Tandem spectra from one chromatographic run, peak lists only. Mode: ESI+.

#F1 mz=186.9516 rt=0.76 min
182.9870 251
163.9646 570
163.9399 299
163.9220 137
159.9731 170
145.9539 999
145.9293 880
141.9568 220
139.9996 139
129.9748 127
119.9442 141
118.9673 141
118.9457 194
114.9644 129
101.9659 249
100.9355 149
97.9681 263
96.9600 190

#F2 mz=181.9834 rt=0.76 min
177.9779 58
159.9676 296
157.9705 102
155.9707 85
141.9577 999
140.9474 75
137.9710 71
131.9733 91
130.9698 59
129.9762 77
113.9641 123
100.9304 109
97.9695 348
95.9727 104

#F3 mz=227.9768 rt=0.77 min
210.0893 425
209.0529 419
205.9846 593
204.9709 999
187.9801 419
186.9524 883
185.0912 567
184.1509 683
183.1140 541
163.9479 438
135.9454 593
123.0559 438
122.0921 580
116.0732 812
115.1018 470
115.0835 380
99.9860 529
87.1091 258

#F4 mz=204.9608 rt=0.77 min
200.9903 626
188.1300 999
187.0940 769
186.1366 793
181.9447 579
170.1168 476
166.0841 460
163.9426 571
158.1319 959
133.1052 579
128.9650 658
128.9383 587
117.9318 198
114.9758 547
112.1116 951
112.0916 848

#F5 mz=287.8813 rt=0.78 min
286.1720 64
272.1982 100
272.1613 999
255.1284 61
240.1359 64
226.1485 83
216.1474 103
213.1577 195
199.1490 94
185.1640 174
185.0587 102
173.0802 148
172.9637 97
171.1106 125
132.1032 90
113.1120 84
110.0770 118
109.9786 89

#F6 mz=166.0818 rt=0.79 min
150.0669 29
149.0615 91
148.9654 22
133.0344 23
131.0468 30
125.9862 66
121.0809 129
120.0804 999
103.0535 23
84.9567 27

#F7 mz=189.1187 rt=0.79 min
172.1079 116
171.1157 225
148.9805 197
148.9510 147
144.1216 136
143.1192 999
142.9634 134
133.1044 232
132.1013 690
130.0532 150
125.9852 115
120.0801 174
113.9665 128
86.1007 133

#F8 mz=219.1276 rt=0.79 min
215.1352 135
201.1216 69
200.0504 115
198.1086 72
176.1188 999
174.0788 178
173.1290 272
159.0898 106
132.1013 813
128.1073 102
112.0854 29
86.0976 70

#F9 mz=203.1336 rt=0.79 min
187.0887 238
186.2406 81
185.1369 174
157.1267 344
139.9310 196
132.1624 199
132.1023 999
126.9506 249
120.0792 241

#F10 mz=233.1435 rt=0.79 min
215.1361 406
201.1339 40
196.1445 367
188.1145 186
188.0804 241
187.1435 999
175.0964 202
170.1391 183
132.0997 361
120.0890 241
110.9727 357
86.0948 415

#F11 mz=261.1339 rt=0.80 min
261.1333 999
244.1410 167
243.1340 573
242.1382 82
242.0543 57
225.1291 121
223.0146 59
219.1360 47
198.1272 62
197.1301 236
183.0695 69
150.0575 64
136.9566 51
132.1031 115
130.0675 63
129.0669 60
123.0796 95
102.0572 46

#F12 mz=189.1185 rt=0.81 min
184.1513 53
180.0542 35
173.1108 29
172.0431 48
171.1190 159
171.0813 35
165.9639 30
147.9414 44
145.0387 30
144.1241 150
143.1175 999
138.0637 48
136.0920 51
133.1038 54
132.1016 444
126.0813 52
125.9850 30
86.0953 228

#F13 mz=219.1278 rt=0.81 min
202.1280 74
201.1250 226
197.0980 140
176.1176 238
174.1325 155
173.1279 999
158.0630 207
132.1012 760
120.0690 127
95.0593 124
91.0530 50

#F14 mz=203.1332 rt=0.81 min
185.1283 374
158.1061 283
157.1170 328
156.1067 455
156.0843 342
132.1007 999
132.0842 445
130.0083 252
122.9662 333

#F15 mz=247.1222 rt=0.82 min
247.1252 999
230.1076 99
229.1174 519
212.0956 249
211.0987 83
208.0794 44
204.1653 18
204.1263 106
202.1279 82
201.1230 166
200.1373 83
188.1006 78
182.0757 82
150.0562 80
132.1027 166
113.1073 97
102.0525 68

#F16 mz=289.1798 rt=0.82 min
287.1783 110
273.1703 144
272.1602 999
268.0554 117
266.0641 117
255.1326 111
228.1481 119
227.0285 163
213.1535 309
210.0734 135
201.1273 130
171.1081 157
132.1036 153
113.0682 137
104.0319 186

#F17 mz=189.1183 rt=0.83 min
173.0490 50
172.1209 151
171.1145 127
170.0185 77
149.0216 58
146.0401 28
143.1547 21
143.1180 999
133.1019 63
132.1016 659
120.0868 66
86.0950 357

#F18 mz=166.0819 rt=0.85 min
131.0473 91
120.0806 999

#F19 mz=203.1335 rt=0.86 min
203.1353 999
186.1124 95
185.0800 102
184.0979 74
169.1243 150
158.0851 140
157.1277 116
132.1204 136
132.1015 289

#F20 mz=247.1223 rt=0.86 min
245.1027 147
229.1210 999
213.0928 184
202.1259 90
201.1224 324
187.1071 191
183.1148 255
166.0797 62
142.0885 158
141.1040 303
139.0431 209
138.0906 140
132.1021 590
130.0483 193
117.0870 119
115.0547 168
110.0129 248
86.0937 46

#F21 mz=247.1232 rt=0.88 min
247.1253 999
229.1186 466
228.2309 85
222.9807 220
212.0897 128
202.0929 238
201.1192 295
183.1190 238
141.1021 142
133.1057 171
104.0517 133
98.0488 217

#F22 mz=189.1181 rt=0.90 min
171.1274 133
161.1290 70
155.1088 95
154.0921 40
143.1179 999
143.0545 94
142.0826 70
132.1018 573
101.0964 104
86.0958 296

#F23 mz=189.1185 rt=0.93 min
172.9978 52
171.1111 661
146.0590 308
144.1291 241
143.1181 862
141.9566 81
132.1011 999
118.0675 164
98.0599 168
86.0964 219

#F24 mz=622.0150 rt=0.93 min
558.0223 464
540.0150 999
527.0936 342
475.9845 445
463.2137 468
455.9751 396
412.9865 297
389.9617 328
375.9124 373
371.9792 319
329.9656 432
288.9940 369
287.9610 297
287.9378 490
266.9971 410
252.1010 328
229.0338 441
226.9135 315

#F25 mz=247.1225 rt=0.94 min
230.1197 257
229.1192 316
212.0880 203
207.9742 136
204.1134 304
201.1207 547
189.1286 138
187.1044 143
186.1067 80
183.1086 264
166.0857 166
132.9665 58
132.1029 999
125.0754 129
118.0858 388
113.1097 234

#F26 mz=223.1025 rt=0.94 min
223.1064 514
205.1085 117
193.1077 57
182.9577 22
177.1060 198
167.0921 182
166.0872 181
122.0866 71
120.0812 999
110.0704 88
106.0677 117
101.0739 28

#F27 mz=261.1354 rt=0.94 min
258.1420 106
245.1338 80
244.1438 135
243.8950 81
243.1345 999
232.1354 61
228.1696 76
214.1192 102
198.1294 128
197.1279 233
150.0587 130
132.1022 58
84.0406 79

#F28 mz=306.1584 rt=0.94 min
289.1395 174
289.1064 192
278.0675 289
258.1447 158
229.1149 204
228.1235 317
219.1440 531
175.0686 999
174.0949 222
173.1257 161
160.0952 169
148.0725 166
147.0817 250
133.0601 189
132.1017 506
129.0675 227
112.0765 268
102.0521 256

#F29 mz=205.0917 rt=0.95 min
189.0746 120
188.1297 71
188.0704 999
170.1180 34
170.0607 32
167.0348 22
159.0912 83
146.8946 20
146.0579 123
144.0819 57
107.0530 21
102.0539 23

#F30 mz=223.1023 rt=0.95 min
207.0463 28
205.0994 118
200.9780 131
177.1028 288
177.0584 133
166.0858 999
165.0175 70
141.9568 123
141.9452 132
121.0732 162
121.0298 48
120.0798 925
93.0688 97

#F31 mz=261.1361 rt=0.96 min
261.1322 739
244.1404 385
243.1384 999
198.1320 250
197.1477 56
197.1245 106
195.9581 191
191.0681 239
183.0642 157
170.0551 239
158.1156 223
150.0310 218
142.0752 135
112.0881 191
96.0411 197
84.0483 343

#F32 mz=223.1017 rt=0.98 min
205.0966 77
204.1791 39
177.1003 221
176.1097 96
175.1270 154
167.0926 203
166.0875 321
166.0582 71
141.9629 148
132.0780 89
121.0952 92
121.0791 57
120.0798 999

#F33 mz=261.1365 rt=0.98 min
250.9698 64
245.2250 48
244.1324 188
243.1338 999
233.1377 67
225.1207 130
197.1264 249
189.1542 123
143.1167 130
120.0798 204

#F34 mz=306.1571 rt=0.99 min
304.1786 110
304.1459 166
289.1592 104
289.1221 174
270.1443 129
269.1092 133
259.2363 104
253.8757 220
238.8688 104
229.1238 222
219.1332 503
209.1907 155
175.0700 999
171.0643 54
147.1549 75
147.0746 259
145.0674 182
132.1058 286

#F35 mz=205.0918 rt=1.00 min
189.0751 141
188.0711 999
170.0593 22
159.0927 26
146.0598 134
144.0814 36

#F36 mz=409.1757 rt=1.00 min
407.2378 50
365.9073 80
326.1550 77
313.0993 49
297.0306 66
279.1319 95
263.1009 63
229.1204 50
228.1166 51
206.1398 673
206.1023 114
205.0975 714
189.0707 72
188.1202 80
188.0708 999
171.0709 51
160.0928 78
159.0794 93

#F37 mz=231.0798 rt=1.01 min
229.1521 309
214.2729 137
209.9403 335
188.1253 257
185.1781 279
185.1338 339
184.1223 231
150.9747 347
119.0878 999
101.9480 287
86.0972 870

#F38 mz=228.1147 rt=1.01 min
211.1099 466
209.0883 265
186.9561 353
185.1286 250
183.1152 999
148.0197 242
138.0899 170
125.1037 188
118.0839 912
116.0733 240

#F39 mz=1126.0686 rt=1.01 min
923.0078 83
922.0689 82
922.0124 341
832.2574 31
818.3735 45
757.1545 42
698.0426 53
678.0193 28
227.0836 56
206.1206 29
206.0984 37
205.0973 999
204.1125 39
189.0739 40
188.0704 435
170.0599 27
146.0579 34
116.0555 32

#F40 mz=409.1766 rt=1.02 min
390.1276 103
380.4224 138
373.1053 60
350.1097 74
271.8043 82
227.0806 91
206.2556 23
206.1374 406
206.0951 196
205.0967 999
204.1221 68
189.0723 96
188.0701 949
187.0919 154
171.1218 48
170.0608 68
146.0710 105
113.0571 121

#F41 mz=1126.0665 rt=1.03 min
1095.2089 35
1022.5863 48
923.0275 56
922.9778 36
922.0941 38
922.0214 341
789.9877 61
678.0020 40
677.9688 58
615.9374 35
340.1111 45
229.9221 51
206.1020 85
205.0985 999
188.0689 650
171.0604 50
159.0894 80
146.0570 37

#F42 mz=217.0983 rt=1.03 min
181.0882 822
171.0538 509
129.9599 852
113.0698 999
97.0279 500

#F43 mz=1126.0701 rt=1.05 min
923.0035 286
922.0110 495
794.1883 48
747.1141 54
744.3917 55
679.0274 55
658.0881 58
600.1217 55
409.1811 49
252.0644 47
208.0978 65
206.0998 98
206.0781 60
205.0976 999
189.0710 60
188.0691 686
170.0795 52
132.0832 55

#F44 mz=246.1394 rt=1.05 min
229.1790 235
229.1166 999
204.0534 159
189.1159 152
189.0751 325
188.0691 321
187.1126 156
186.1159 214
175.0487 304
132.1020 864

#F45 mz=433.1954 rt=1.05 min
408.0689 99
244.1368 55
229.1985 37
229.1430 96
228.1178 508
228.0830 104
227.0994 95
227.0798 74
206.1079 74
205.0987 444
189.0746 211
188.0691 999
182.0762 63
146.0562 64
137.0777 135

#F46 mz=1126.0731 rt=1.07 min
923.9833 29
923.0173 108
922.0139 343
717.6450 22
628.9688 22
558.1356 26
227.0764 26
207.1037 37
206.1377 20
206.1005 140
205.2053 25
205.0974 999
189.0710 80
188.0712 383
146.0610 27

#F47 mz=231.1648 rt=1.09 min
229.1789 411
212.1135 219
202.1246 374
189.1298 438
186.1650 474
184.1151 999
173.0794 265
116.0820 265
86.0971 556

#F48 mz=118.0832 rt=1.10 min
118.0863 999
101.0604 111

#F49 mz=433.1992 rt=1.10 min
406.9689 85
358.2143 101
274.0048 109
264.9198 94
251.0999 92
250.0119 174
229.1521 84
229.1131 85
228.1195 559
228.0845 215
227.0767 232
206.1363 249
206.1012 271
205.0958 789
189.0732 464
188.0686 999
160.0783 157
159.0967 193

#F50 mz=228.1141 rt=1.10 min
200.1299 237
193.1530 139
186.9566 467
184.1232 341
183.1135 999
182.9845 131
118.0834 227
116.0682 180
115.0892 142

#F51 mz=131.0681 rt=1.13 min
115.0523 957
111.0207 329
89.9590 216
84.0496 999

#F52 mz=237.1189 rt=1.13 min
197.1163 112
167.1070 116
166.0887 999
166.0613 183
129.0539 237
87.0438 146

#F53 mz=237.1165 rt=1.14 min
211.1095 336
203.0964 166
195.9622 282
192.2248 51
191.1205 98
166.1217 33
166.0851 999
155.0367 193
130.1046 294
122.0639 282
120.0805 452

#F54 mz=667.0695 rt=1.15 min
623.0258 199
622.0329 999
572.1711 64
548.0855 56
524.0932 51
489.1089 90
486.1195 51
442.0482 58
415.9624 59
409.1766 62
367.1057 57
366.1861 86
334.0811 78
333.9373 59
290.9279 60
250.1236 65
227.0752 113
205.0952 55

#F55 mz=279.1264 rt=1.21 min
262.1047 350
261.0796 257
246.0716 346
235.1173 257
232.1311 210
216.1303 282
188.1233 232
173.0903 260
166.0914 585
149.0270 264
138.0775 296
137.0787 285
136.0803 532
120.0795 510
116.0749 999
91.0656 246
88.0486 210
86.0957 296

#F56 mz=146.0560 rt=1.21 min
146.0596 999
130.0474 100
129.0588 304
128.9537 262
121.9705 155

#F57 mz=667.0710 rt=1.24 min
624.0229 156
623.0299 76
622.1439 47
622.0270 999
621.9662 43
598.9354 60
583.0259 48
520.1072 77
478.0054 55
464.1338 57
446.7762 43
336.9539 84
289.9414 44
247.2216 48
243.0384 59
205.1016 78
188.0642 114
186.9702 80

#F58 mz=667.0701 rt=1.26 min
626.8394 84
623.0424 196
622.0262 999
620.3507 111
576.0178 72
563.0781 79
558.0144 89
493.0312 96
476.9876 104
470.0181 75
460.0075 77
418.0011 99
345.0637 130
333.9545 122
331.9545 134
306.1377 81
245.9350 81
229.9248 85

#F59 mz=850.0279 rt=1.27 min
850.0285 188
807.9938 999
801.9698 179
741.2466 145
699.1115 261
548.9501 143
545.1642 139
521.2594 156
449.1730 168
409.0534 248
349.8830 136
348.1167 165
342.1020 143
339.9376 134
229.1181 215
228.1237 152
227.0836 165
188.0644 206

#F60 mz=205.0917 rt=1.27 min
189.0742 124
188.0707 999
170.0589 28
159.0902 47
146.0603 146
144.0797 31

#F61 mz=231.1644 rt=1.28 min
213.0603 108
186.1078 533
184.1207 383
119.0928 799
118.0914 583
117.0704 999
116.0734 974
107.0504 733

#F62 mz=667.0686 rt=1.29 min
664.2576 57
624.0073 99
623.0179 123
622.0234 999
554.7210 53
463.0890 55
413.9857 127
412.1129 81
395.9564 102
391.9695 146
363.0639 80
331.9926 117
331.9425 77
309.9582 93
292.9206 97
262.1442 75
254.9283 62
156.0082 65

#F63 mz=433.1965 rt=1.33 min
302.1666 119
261.1432 49
229.1758 68
229.1476 72
229.1201 106
228.1634 70
228.1198 999
228.0898 114
227.0835 170
226.0681 46
218.0519 74
217.0263 84
210.0507 87
206.0999 167
206.0184 47
205.0974 959
188.0694 774
170.0424 91

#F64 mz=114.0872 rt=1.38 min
90.9487 999

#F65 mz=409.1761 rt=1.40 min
341.2267 24
323.0262 30
242.0790 23
219.1429 31
207.1333 29
206.1377 260
206.0953 82
205.0962 999
204.1216 28
189.0756 131
188.0702 462
176.0556 31
170.0604 40
160.0942 28
147.0683 27
146.0577 27

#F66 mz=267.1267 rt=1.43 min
249.1170 369
244.0219 87
166.0878 999
136.0569 449

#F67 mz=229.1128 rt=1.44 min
211.1082 265
205.9712 43
184.1454 38
183.1125 999
118.0842 148
117.0738 110
116.0708 185
115.9109 32
115.0842 150
86.0879 48
84.0447 123

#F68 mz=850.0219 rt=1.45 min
825.0123 183
808.0078 999
765.1669 163
761.9376 255
725.7090 199
675.9715 346
658.0197 203
618.3260 330
572.0792 163
552.1669 203
523.9593 314
447.0288 235
320.9188 290
319.9279 235
268.1039 350
227.0774 310
206.1418 430
116.0507 490

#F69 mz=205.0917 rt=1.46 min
189.0735 99
188.0706 999
170.0609 31
159.0919 51
146.0601 209
144.0802 25
118.0631 25

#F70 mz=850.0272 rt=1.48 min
809.0187 231
808.0037 999
796.1367 204
754.2123 118
647.1538 196
641.3033 212
626.8979 118
597.0333 140
552.1663 132
545.1285 204
543.9534 215
469.9599 124
431.9473 129
422.9273 124
293.1342 199
249.0597 354
248.9207 295
228.1182 384

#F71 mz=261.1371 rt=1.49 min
254.0683 109
245.1262 142
245.0924 416
244.1183 297
240.2340 228
215.1375 170
213.0887 181
198.1126 381
160.0375 156
159.0914 353
133.1047 269
132.1021 999
131.0576 165
130.0493 132
86.0976 407

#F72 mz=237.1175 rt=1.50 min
221.0136 365
201.1443 290
178.0848 347
177.9420 43
166.0852 999
149.1369 200

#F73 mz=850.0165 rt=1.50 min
817.0381 203
809.0196 240
808.0065 999
675.9796 153
675.0619 153
666.9973 134
635.9755 190
621.5528 138
563.9839 162
543.9774 155
522.1077 130
485.1834 145
448.2293 134
431.9490 179
340.1431 140
339.9391 142
244.1090 134
230.9367 127

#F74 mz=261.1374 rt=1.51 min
258.0458 145
246.0978 88
245.1183 104
245.0925 106
244.1188 802
243.1320 218
243.0817 90
216.0642 109
214.1895 119
198.1144 284
167.0829 152
156.9836 117
156.0791 70
142.0497 87
132.1005 999
131.0564 125
130.0508 214
86.0972 176

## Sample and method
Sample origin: Homo sapiens
Mass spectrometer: maXis
Preparation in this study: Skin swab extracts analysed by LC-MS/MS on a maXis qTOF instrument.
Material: skin swab extract
Dataset: skin swabs
